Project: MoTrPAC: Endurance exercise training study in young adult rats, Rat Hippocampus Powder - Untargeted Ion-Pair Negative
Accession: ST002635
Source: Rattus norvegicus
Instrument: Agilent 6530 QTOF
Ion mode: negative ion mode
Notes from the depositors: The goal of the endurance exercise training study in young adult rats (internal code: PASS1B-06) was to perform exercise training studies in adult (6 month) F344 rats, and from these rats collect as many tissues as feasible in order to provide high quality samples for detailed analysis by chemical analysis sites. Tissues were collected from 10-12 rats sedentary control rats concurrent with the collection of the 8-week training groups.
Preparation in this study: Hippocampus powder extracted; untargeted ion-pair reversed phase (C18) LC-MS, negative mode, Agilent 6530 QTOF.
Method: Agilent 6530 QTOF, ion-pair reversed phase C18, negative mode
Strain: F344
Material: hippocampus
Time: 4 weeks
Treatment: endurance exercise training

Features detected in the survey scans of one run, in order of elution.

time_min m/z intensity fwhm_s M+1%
14.15 389.309 3.4e3 13 -
14.15 484.276 3.1e3 16 -
14.15 1038.026 2.6e3 24 74
14.15 1061.036 2.0e3 12 72
14.15 1151.024 2.0e3 18 -
14.15 1119.049 2.0e3 16 70
14.15 1163.048 1.9e3 15 -
14.15 1087.044 1.9e3 15 -
14.15 1135.024 1.9e3 23 -
14.15 1193.033 1.8e3 9 -
14.15 1158.067 1.7e3 9 -
14.15 1132.058 1.6e3 12 104
14.15 1168.073 1.6e3 12 -
14.15 1031.032 1.6e3 7 -
14.15 1113.055 1.6e3 19 -
14.15 1127.053 1.5e3 18 -
14.15 1170.067 1.5e3 16 -
14.15 1166.044 1.4e3 12 -
14.15 1162.063 1.4e3 13 -
14.15 957.018 1.4e3 15 -
14.15 1013.016 1.3e3 7 -
14.17 1027.045 1.6e3 16 -
14.17 1013.040 1.5e3 22 -
14.17 1176.068 1.5e3 15 -
14.17 1090.063 1.2e3 5 -
14.17 939.029 1.2e3 14 -
14.19 826.767 4.5e3 22 -
14.19 486.866 3.0e3 22 -
14.19 1095.027 1.8e3 10 -
14.19 1141.035 1.8e3 10 -
14.19 1005.021 1.5e3 36 -
14.19 1078.037 1.3e3 11 -
14.19 115.917 1.2e3 11 -
14.19 968.058 1.1e3 12 -
14.20 1117.017 2.2e3 18 -
14.20 1131.019 2.2e3 22 -
14.20 1177.023 2.1e3 19 -
14.20 1173.025 2.1e3 6 -
14.20 1159.021 2.0e3 10 -
14.20 1137.022 2.0e3 21 -
14.20 1119.023 1.9e3 23 -
14.20 1152.054 1.9e3 16 -
14.20 1163.029 1.8e3 5 -
14.20 1008.017 1.8e3 6 -
14.20 1077.020 1.7e3 17 -
14.20 1106.031 1.6e3 7 -
14.20 477.942 1.3e3 22 -
14.22 1166.664 4.5e3 17 -
14.22 1193.019 2.1e3 17 -
14.22 1148.027 2.0e3 21 105
14.22 1145.021 1.9e3 15 -
14.22 975.009 1.2e3 19 -
14.22 944.020 1.1e3 9 -
14.24 467.276 3.9e3 21 -
14.24 1187.025 2.1e3 29 -
14.24 1085.025 2.0e3 8 -
14.24 1111.023 2.0e3 9 -
14.24 1127.021 1.8e3 27 -
14.24 1183.033 1.7e3 8 -
14.24 987.014 1.7e3 24 -
14.24 1084.032 1.7e3 17 -
14.24 1121.023 1.7e3 26 -
14.24 1049.018 1.7e3 26 -
14.24 1079.021 1.7e3 31 -
14.24 1144.038 1.7e3 7 -
14.24 1081.013 1.6e3 8 -
14.24 1069.022 1.6e3 8 -
14.24 824.353 1.5e3 6 -
14.24 1052.035 1.5e3 10 -
14.24 1033.016 1.5e3 22 -
14.24 989.012 1.5e3 20 -
14.24 407.256 1.4e3 20 -
14.24 966.026 1.3e3 17 -
14.24 481.287 1.2e3 8 -
14.24 927.008 1.1e3 15 -
14.25 739.376 2.2e3 8 53
14.25 1100.036 2.0e3 11 -
14.25 1039.003 2.0e3 14 -
14.25 717.398 1.9e3 5 -
14.25 1075.014 1.8e3 25 -
14.25 132.920 1.8e3 17 -
14.25 1108.052 1.6e3 19 -
14.25 1031.019 1.5e3 16 -
14.25 1017.019 1.5e3 31 -
14.25 1011.009 1.5e3 23 -
14.25 1037.020 1.5e3 11 -
14.25 415.343 1.5e3 17 -
14.25 1020.036 1.4e3 8 -
14.25 946.004 1.4e3 17 -
14.25 972.010 1.4e3 8 -
14.25 991.008 1.4e3 19 -
14.25 964.996 1.3e3 7 -
14.25 574.296 1.2e3 9 -
14.25 528.464 1.2e3 9 -
14.27 391.280 2.8e3 16 -
14.27 1052.022 2.2e3 17 -
14.27 1041.008 2.1e3 9 -
14.27 1175.021 2.1e3 21 -
14.27 1195.021 2.1e3 25 98
14.27 1133.020 2.1e3 16 -
14.27 1070.021 2.1e3 17 94
14.27 1173.013 2.0e3 10 -
14.27 1153.025 1.9e3 25 104
14.27 512.294 1.7e3 12 -
14.27 1105.022 1.7e3 30 -
14.27 1051.006 1.5e3 12 -
14.27 956.036 1.5e3 9 -
14.27 961.021 1.4e3 10 -
14.27 540.361 1.3e3 6 -
14.27 586.313 1.3e3 9 -
14.27 405.293 1.1e3 9 -
14.29 656.815 4.3e3 22 -
14.29 598.329 2.8e3 5 -
14.29 1042.025 2.4e3 34 -
14.29 1194.035 2.3e3 32 -
14.29 231.938 2.3e3 15 -
14.29 1112.030 2.1e3 19 88
14.29 1179.019 2.1e3 10 -
14.29 1115.017 2.0e3 26 -
14.29 1146.030 2.0e3 19 -
14.29 1024.016 2.0e3 26 -
14.29 1137.007 2.0e3 12 -
14.29 1166.025 2.0e3 7 106
14.29 1130.034 1.9e3 23 -
14.29 603.354 1.8e3 6 -
14.29 1067.010 1.8e3 17 -
14.29 546.253 1.8e3 10 -
14.29 1014.020 1.7e3 24 82
14.29 1057.014 1.7e3 28 -
14.29 1018.016 1.6e3 16 91
14.29 1091.017 1.6e3 22 -
14.29 1007.013 1.6e3 19 -
14.29 1029.016 1.6e3 22 -
14.29 1043.008 1.6e3 19 -
14.29 1002.018 1.5e3 10 83
14.29 640.386 1.5e3 6 -
14.29 1089.014 1.4e3 18 -
14.29 945.011 1.3e3 11 -
14.29 951.006 1.1e3 19 -
14.29 902.017 1.1e3 20 -
14.30 1081.691 4.8e3 22 -
14.30 401.889 3.1e3 22 -
14.30 1185.023 2.4e3 22 -
14.30 1086.024 2.3e3 29 -
14.30 1088.036 2.3e3 11 -
14.30 434.276 2.2e3 9 -
14.30 1169.018 2.1e3 17 -
14.30 1158.036 2.1e3 18 -
14.30 1098.017 2.1e3 9 -
14.30 1178.031 2.1e3 17 -
14.30 1123.001 2.1e3 21 -
14.30 1094.030 2.1e3 21 -
14.30 1171.019 2.1e3 25 -
14.30 1068.015 2.1e3 11 -
14.30 1027.012 2.1e3 17 -
14.30 1092.027 2.1e3 15 -
14.30 1144.029 2.0e3 16 -
14.30 1100.017 2.0e3 6 94
14.30 1008.022 2.0e3 19 -
14.30 1108.022 1.9e3 16 98
14.30 1004.007 1.9e3 22 -
14.30 1030.020 1.8e3 29 -
14.30 1191.032 1.8e3 32 95
14.30 1065.013 1.8e3 25 -
14.30 984.991 1.8e3 8 -
14.30 1053.009 1.8e3 11 -
14.30 1021.017 1.7e3 15 -
14.30 1045.009 1.6e3 21 -
14.30 934.012 1.6e3 24 66
14.30 974.017 1.5e3 14 -
14.30 1016.996 1.4e3 7 -
14.30 910.986 1.4e3 13 -
14.30 1009.008 1.4e3 22 -
14.30 978.022 1.3e3 14 -
14.30 925.000 1.2e3 9 -
14.30 513.981 1.1e3 28 -
14.32 741.791 4.9e3 22 -
14.32 468.275 2.5e3 22 47
14.32 1189.024 2.2e3 22 -
14.32 1074.020 2.0e3 9 -
14.32 1119.007 1.9e3 9 -
14.32 1164.033 1.9e3 22 -
14.32 387.017 1.9e3 22 -
14.32 485.268 1.8e3 13 -
14.32 986.022 1.7e3 15 -
14.32 992.014 1.5e3 11 -
14.32 990.010 1.4e3 13 -
14.32 995.010 1.4e3 28 -
14.32 542.298 1.4e3 8 -
14.32 999.012 1.3e3 33 -
14.32 948.024 1.1e3 8 -
14.34 1162.038 2.3e3 29 -
14.34 1061.015 2.0e3 25 -
14.34 1048.031 1.9e3 30 -
14.34 1160.032 1.8e3 23 -
14.34 1058.030 1.8e3 14 -
14.34 1036.035 1.8e3 14 -
14.34 1111.010 1.7e3 10 -
14.34 952.013 1.6e3 23 -
14.34 954.015 1.6e3 17 -
14.34 1047.017 1.6e3 11 -
14.34 1025.007 1.5e3 21 -
14.34 1012.014 1.4e3 16 -
14.34 955.994 1.3e3 23 87
14.34 1001.012 1.3e3 25 -
14.34 377.179 1.2e3 15 -
14.34 932.002 1.1e3 6 -
14.35 1172.038 2.5e3 18 -
14.35 1125.020 2.4e3 19 -
14.35 1150.042 2.3e3 7 -
14.35 1157.015 2.3e3 21 -
14.35 1103.017 2.2e3 23 -
14.35 1114.026 2.2e3 17 -
14.35 1166.040 1.9e3 5 -
14.35 1156.038 1.9e3 29 -
14.35 690.022 1.9e3 7 -
14.35 996.010 1.8e3 18 74
14.35 1096.028 1.8e3 24 -
14.35 1152.035 1.8e3 11 -
14.35 1138.033 1.8e3 18 -
14.35 1122.037 1.7e3 14 -
14.35 143.988 1.6e3 14 -
14.35 964.019 1.4e3 24 -
14.35 979.008 1.3e3 18 -
14.35 931.013 1.2e3 22 -
14.35 906.021 1.1e3 13 -
14.35 971.019 1.1e3 7 -
14.35 963.002 1.1e3 25 -
14.37 350.118 3.2e3 8 -
14.37 435.094 2.9e3 5 -
14.37 1048.017 2.3e3 15 -
14.37 605.044 2.1e3 4 -
14.37 1154.038 2.0e3 13 -
14.37 1118.027 2.0e3 18 -
14.37 1085.012 2.0e3 17 -
14.37 948.012 2.0e3 13 -
14.37 1055.020 1.9e3 16 105
14.37 774.999 1.8e3 6 -
14.37 1063.013 1.8e3 29 -
14.37 976.012 1.8e3 16 -
14.37 520.069 1.7e3 5 -
14.37 141.014 1.6e3 19 -
14.37 1000.027 1.6e3 13 -
14.37 968.014 1.5e3 21 -
14.37 1159.024 1.5e3 20 -
14.37 1002.031 1.5e3 6 -
14.37 545.269 1.5e3 21 -
14.37 926.015 1.4e3 18 -
14.37 859.981 1.4e3 9 -
14.37 744.937 1.3e3 4 -
14.37 587.320 1.3e3 10 -
14.37 938.009 1.3e3 27 87
14.37 944.002 1.2e3 11 -
14.39 750.390 2.1e3 7 46
14.39 1142.035 2.0e3 11 -
14.39 1016.022 2.0e3 27 -
14.39 1106.021 2.0e3 12 -
14.39 1132.028 2.0e3 17 -
14.39 1180.030 2.0e3 22 104
14.39 1068.032 1.9e3 27 -
14.39 1072.028 1.8e3 28 98
14.39 1046.022 1.8e3 21 -
14.39 1147.007 1.7e3 4 -
14.39 390.303 1.5e3 20 -
14.39 1013.011 1.4e3 19 -
14.39 1043.029 1.4e3 16 -
14.39 309.147 1.1e3 11 -
14.39 930.008 1.1e3 18 -
14.40 484.265 5.0e3 22 -
14.40 379.148 3.5e3 8 -
14.40 982.006 2.5e3 22 -
14.40 1120.029 2.1e3 28 -
14.40 1163.024 1.9e3 14 -
14.40 1188.040 1.9e3 25 -
14.40 570.321 1.8e3 10 -
14.40 978.005 1.7e3 5 -
14.40 1032.024 1.7e3 10 -
14.40 988.025 1.5e3 21 -
14.40 928.013 1.5e3 24 -
14.40 990.025 1.4e3 26 -
14.40 574.297 1.4e3 9 -
14.40 970.018 1.4e3 30 -
14.40 1039.012 1.4e3 20 -
14.40 495.316 1.3e3 7 -
14.40 993.006 1.3e3 16 -
14.40 886.020 1.1e3 7 -
14.42 722.025 5.2e3 9 28
14.42 1106.032 2.4e3 10 -
14.42 1124.028 2.3e3 25 -
14.42 1184.046 2.2e3 37 -
14.42 461.150 2.1e3 6 -
14.42 1198.036 2.0e3 10 -
14.42 1010.019 2.0e3 22 -
14.42 1022.022 1.9e3 30 -
14.42 412.310 1.9e3 5 -
14.42 586.318 1.8e3 11 -
14.42 1100.029 1.8e3 21 -
14.42 1032.017 1.6e3 13 -
14.42 1081.025 1.5e3 5 108
14.42 1002.012 1.5e3 5 -
14.42 556.274 1.5e3 13 -
14.42 914.013 1.4e3 20 -
14.42 464.124 1.4e3 7 -
14.42 542.306 1.4e3 27 -
14.42 912.007 1.3e3 10 -
14.42 440.151 1.3e3 6 -
14.42 916.014 1.3e3 19 -
14.42 959.003 1.2e3 11 -
14.42 1053.025 1.2e3 12 -
14.42 554.294 1.1e3 6 -
14.44 891.981 4.1e3 8 42
14.44 976.959 3.8e3 13 -
14.44 801.967 3.5e3 5 27
14.44 1146.905 2.8e3 8 -
14.44 475.309 2.6e3 5 -
14.44 787.233 2.3e3 6 -
14.44 872.208 2.2e3 6 52
14.44 1058.018 2.1e3 5 -
14.44 1116.029 2.0e3 25 -
14.44 857.999 2.0e3 6 53
14.44 1136.037 2.0e3 24 -
14.44 702.257 2.0e3 6 48
14.44 1050.027 1.9e3 28 -
14.44 957.183 1.8e3 7 -
14.44 595.301 1.8e3 6 -
14.44 1042.158 1.7e3 7 -
14.44 1060.016 1.7e3 6 -
14.44 498.289 1.6e3 15 -
14.44 1084.018 1.6e3 21 -
14.44 617.281 1.6e3 6 -
14.44 960.026 1.5e3 24 -
14.44 1006.014 1.4e3 5 -
14.44 618.285 1.2e3 7 -
14.44 943.004 1.1e3 14 -
14.45 1061.933 3.7e3 8 -
14.45 503.370 3.4e3 5 -
14.45 496.302 2.9e3 9 -
14.45 1176.022 2.0e3 11 -
14.45 1186.039 2.0e3 22 -
14.45 1174.034 1.9e3 24 -
14.45 1122.024 1.9e3 18 -
14.45 1148.040 1.8e3 25 -
14.45 1134.034 1.8e3 39 -
14.45 471.994 1.8e3 22 -
14.45 1026.014 1.6e3 4 -
14.45 469.017 1.5e3 21 -
14.45 413.368 1.5e3 5 -
14.45 1133.036 1.4e3 15 -
14.45 967.005 1.3e3 21 -
14.45 551.309 1.3e3 9 -
14.45 1047.023 1.3e3 18 -
14.45 1019.027 1.2e3 14 -
14.45 1127.132 1.2e3 7 -
14.47 572.298 4.6e3 22 -
14.47 1140.030 2.3e3 10 -
14.47 1150.030 2.0e3 21 -
14.47 1064.015 2.0e3 13 -
14.47 920.010 1.4e3 16 -
14.47 955.006 1.1e3 12 -
14.49 872.009 3.1e3 4 -
14.49 1080.030 1.9e3 24 -
14.49 648.321 1.8e3 8 -
14.49 1088.021 1.7e3 23 78
14.49 1077.003 1.5e3 4 -
14.49 1107.025 1.3e3 13 -
14.49 553.996 1.2e3 8 -
14.49 811.585 1.2e3 5 -
14.50 205.157 2.1e3 6 -
14.50 1044.025 2.0e3 31 72
14.50 1190.040 2.0e3 32 -
14.50 1170.033 1.9e3 28 -
14.50 1026.029 1.6e3 7 -
14.50 1126.042 1.6e3 22 -
14.50 1104.040 1.6e3 16 -
14.50 1027.019 1.2e3 18 -
14.52 1084.032 1.9e3 11 70
14.52 1174.023 1.7e3 24 93
14.52 1141.031 1.7e3 14 -
14.52 1138.049 1.7e3 17 -
14.52 998.026 1.4e3 15 -
14.52 545.279 1.3e3 5 -
14.52 143.989 1.2e3 11 -
14.52 1155.040 1.2e3 4 -
14.52 1071.032 1.2e3 4 -
14.54 911.761 4.6e3 7 -
14.54 996.740 4.5e3 7 -
14.54 656.832 3.1e3 7 -
14.54 571.853 3.0e3 7 -
14.54 940.009 2.7e3 17 -
14.54 1116.013 2.2e3 9 -
14.54 586.326 2.1e3 17 -
14.54 685.278 1.9e3 8 -
14.54 1144.043 1.8e3 13 -
14.54 1090.037 1.8e3 11 -
14.54 1020.028 1.7e3 22 -
14.54 493.327 1.6e3 27 -
14.54 316.921 1.6e3 11 -
14.54 1064.039 1.6e3 6 -
14.54 467.287 1.6e3 7 -
14.54 1006.024 1.6e3 17 -
